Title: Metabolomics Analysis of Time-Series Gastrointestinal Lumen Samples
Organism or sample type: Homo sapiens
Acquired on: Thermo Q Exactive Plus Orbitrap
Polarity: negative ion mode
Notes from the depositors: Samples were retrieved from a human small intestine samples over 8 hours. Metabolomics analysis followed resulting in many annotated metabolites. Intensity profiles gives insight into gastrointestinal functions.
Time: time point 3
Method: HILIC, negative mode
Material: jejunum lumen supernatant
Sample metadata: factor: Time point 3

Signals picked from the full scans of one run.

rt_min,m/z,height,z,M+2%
0.05,134.893,1.4e5,-,-
0.05,132.866,5.1e5,-,-
0.05,102.955,1.0e5,-,-
0.07,112.984,4.6e5,-,-
0.07,119.945,1.3e5,-,-
0.08,84.007,1.7e5,-,-
0.08,116.024,1.1e5,-,-
0.09,94.923,2.3e5,-,-
0.10,119.945,1.4e5,-,-
0.10,134.893,1.5e5,-,-
0.10,96.958,1.2e5,-,-
0.11,89.023,3.8e5,-,-
0.11,75.007,7.8e4,-,-
0.13,112.984,4.4e5,-,-
0.13,132.866,5.0e5,-,-
0.13,101.932,2.8e5,-,-
0.13,102.955,9.6e4,-,-
0.14,65.013,2.4e5,-,-
0.15,112.984,4.6e5,-,-
0.15,89.023,3.6e5,-,-
0.15,132.866,5.1e5,-,-
0.16,134.893,1.4e5,-,-
0.17,89.023,3.7e5,-,-
0.18,65.013,3.0e5,-,-
0.18,84.007,2.0e5,1,-
0.19,112.984,4.6e5,-,-
0.19,61.987,5.7e5,-,-
0.19,101.932,2.7e5,-,-
0.20,89.023,3.7e5,-,-
0.20,113.924,7.5e4,-,-
0.22,132.866,5.0e5,-,-
0.22,101.932,2.7e5,-,-
0.23,89.023,3.6e5,-,-
0.24,134.893,1.6e5,-,-
0.25,89.023,3.8e5,-,-
0.26,119.945,1.2e5,-,-
0.26,132.866,4.7e5,-,-
0.26,96.958,1.5e5,-,-
0.26,102.955,8.8e4,-,-
0.27,94.923,2.3e5,-,-
0.27,84.007,2.0e5,-,-
0.27,75.007,7.8e4,-,-
0.27,96.959,1.5e5,-,-
0.29,132.866,5.1e5,-,-
0.29,134.893,1.6e5,-,-
0.30,112.984,4.4e5,-,-
0.31,101.932,2.9e5,-,-
0.31,65.013,2.8e5,-,-
0.31,102.955,8.9e4,-,-
0.31,121.028,7.6e4,-,-
0.32,94.923,2.4e5,-,-
0.32,119.945,1.2e5,-,-
0.32,132.866,4.9e5,-,-
0.32,112.984,4.6e5,-,-
0.32,89.023,3.6e5,-,-
0.33,102.955,9.6e4,-,-
0.34,101.932,2.8e5,-,-
0.35,119.945,1.3e5,-,-
0.35,65.013,2.3e5,-,-
0.36,84.007,1.7e5,-,-
0.36,61.987,5.8e5,-,-
0.36,65.013,2.3e5,-,-
0.37,112.984,4.5e5,-,-
0.37,102.955,8.9e4,-,-
0.37,65.013,2.6e5,-,-
0.38,112.984,4.6e5,-,-
0.38,84.007,2.3e5,1,-
0.38,85.003,1.0e5,-,-
0.40,92.926,3.4e5,-,-
0.40,94.923,2.4e5,-,-
0.40,65.013,2.1e5,-,-
0.40,61.987,5.9e5,-,-
0.40,132.866,5.0e5,-,-
0.40,134.893,1.5e5,-,-
0.41,101.932,2.9e5,-,-
0.41,102.955,1.0e5,-,-
0.42,101.932,2.9e5,-,-
0.42,65.013,2.5e5,-,-
0.44,89.023,4.1e5,-,-
0.46,132.866,4.9e5,-,-
0.46,84.007,2.1e5,1,-
0.46,119.945,1.3e5,-,-
0.46,94.923,2.3e5,-,-
0.46,96.958,1.4e5,-,-
0.46,61.987,5.8e5,-,-
0.46,101.932,2.9e5,-,-
0.47,89.023,3.8e5,-,-
0.47,112.984,4.6e5,-,-
0.47,84.007,1.8e5,-,-
0.48,89.023,3.6e5,-,-
0.49,132.866,4.7e5,-,-
0.49,65.013,2.7e5,-,-
0.49,134.893,1.5e5,-,-
0.49,94.923,2.2e5,-,-
0.49,112.984,4.6e5,-,-
0.49,101.932,2.8e5,-,-
0.52,89.023,4.1e5,-,-
0.53,112.984,4.5e5,-,-
0.53,101.932,2.8e5,-,-
0.53,65.013,2.4e5,-,-
0.54,102.955,1.0e5,-,-
0.54,96.958,9.8e4,-,-
0.55,119.945,1.2e5,-,-
0.57,119.945,1.3e5,-,-
0.57,96.958,9.3e4,-,-
0.57,112.984,4.5e5,-,-
0.58,65.013,2.3e5,-,-
0.58,134.893,1.5e5,-,-
0.58,102.955,1.0e5,-,-
0.58,132.866,4.8e5,-,-
0.58,116.024,1.0e5,-,-
0.59,89.023,4.0e5,-,-
0.62,102.955,9.8e4,-,-
0.62,65.013,2.4e5,-,-
0.62,89.023,3.6e5,-,-
0.63,96.958,1.3e5,-,-
0.63,84.007,2.3e5,-,-
0.63,134.893,1.7e5,-,-
0.63,119.945,1.3e5,-,-
0.64,92.926,3.4e5,-,-
0.65,132.866,4.6e5,-,-
0.65,102.955,9.6e4,-,-
0.67,112.984,4.7e5,-,-
0.67,65.013,2.1e5,-,-
0.67,89.023,4.0e5,-,-
0.67,101.932,3.1e5,-,-
0.68,65.013,2.9e5,-,-
0.68,102.955,9.5e4,-,-
0.68,61.987,6.2e5,-,-
0.68,92.926,3.2e5,-,-
0.68,75.007,9.5e4,-,-
0.68,119.945,1.2e5,-,-
0.69,112.984,4.6e5,-,-
0.69,101.932,3.0e5,-,-
0.69,160.934,2.4e5,-,-
0.70,132.866,4.7e5,-,-
0.70,101.932,2.9e5,-,-
0.70,119.945,1.3e5,-,-
0.70,89.023,3.7e5,-,-
0.71,92.926,3.1e5,-,-
0.71,160.934,2.3e5,-,-
0.72,112.984,4.8e5,-,-
0.72,102.955,1.0e5,-,-
0.73,84.007,1.9e5,-,-
0.73,140.984,1.1e5,-,-
0.73,113.925,7.5e4,-,-
0.74,112.984,4.5e5,-,-
0.74,89.023,4.1e5,-,-
0.74,96.958,1.1e5,-,-
0.74,140.984,1.1e5,-,-
0.75,116.927,5.6e5,-,-
0.75,132.866,4.9e5,-,-
0.75,84.007,1.8e5,-,-
0.75,119.945,1.4e5,-,-
0.76,61.987,6.1e5,-,-
0.76,92.926,3.1e5,-,-
0.77,101.932,3.0e5,-,-
0.78,65.013,2.3e5,-,-
0.78,102.955,9.9e4,-,-
0.78,112.984,4.4e5,-,-
0.80,61.987,5.9e5,-,-
0.80,116.927,5.4e5,-,-
0.80,141.019,9.8e4,1,-
0.81,89.023,4.1e5,-,-
0.81,118.003,8.5e4,-,-
0.82,121.980,1.4e5,-,-
0.82,298.942,9.7e4,-,-
0.83,116.927,5.5e5,-,-
0.83,89.023,3.9e5,-,-
0.83,90.008,4.0e5,1,-
0.83,116.024,2.2e5,1,-
0.83,61.987,5.8e5,-,-
0.83,65.013,2.9e5,-,-
0.83,84.007,2.0e5,1,-
0.83,92.926,3.1e5,-,-
0.83,119.945,1.3e5,-,-
0.84,102.955,1.0e5,-,-
0.84,89.023,3.8e5,-,-
0.84,87.002,2.8e5,-,-
0.84,113.925,8.0e4,-,-
0.85,100.944,3.1e5,-,-
0.86,102.955,9.2e4,-,-
0.87,489.276,2.6e5,1,6
0.87,112.984,4.5e5,-,-
0.87,89.023,3.6e5,-,-
0.88,132.019,8.2e4,-,-
0.88,65.013,1.9e5,-,-
0.89,132.866,4.7e5,-,-
0.89,119.945,1.2e5,-,-
0.89,203.000,1.0e5,-,-
0.89,102.955,9.9e4,-,-
0.89,245.011,9.0e4,-,-
0.89,208.975,8.7e4,-,-
0.89,273.006,3.0e5,1,4
0.89,206.959,1.3e5,-,-
0.90,301.997,2.3e5,1,-
0.91,258.991,1.3e5,1,-
0.91,87.007,8.2e4,-,-
0.91,112.984,4.5e5,-,-
0.91,94.003,4.2e5,-,-
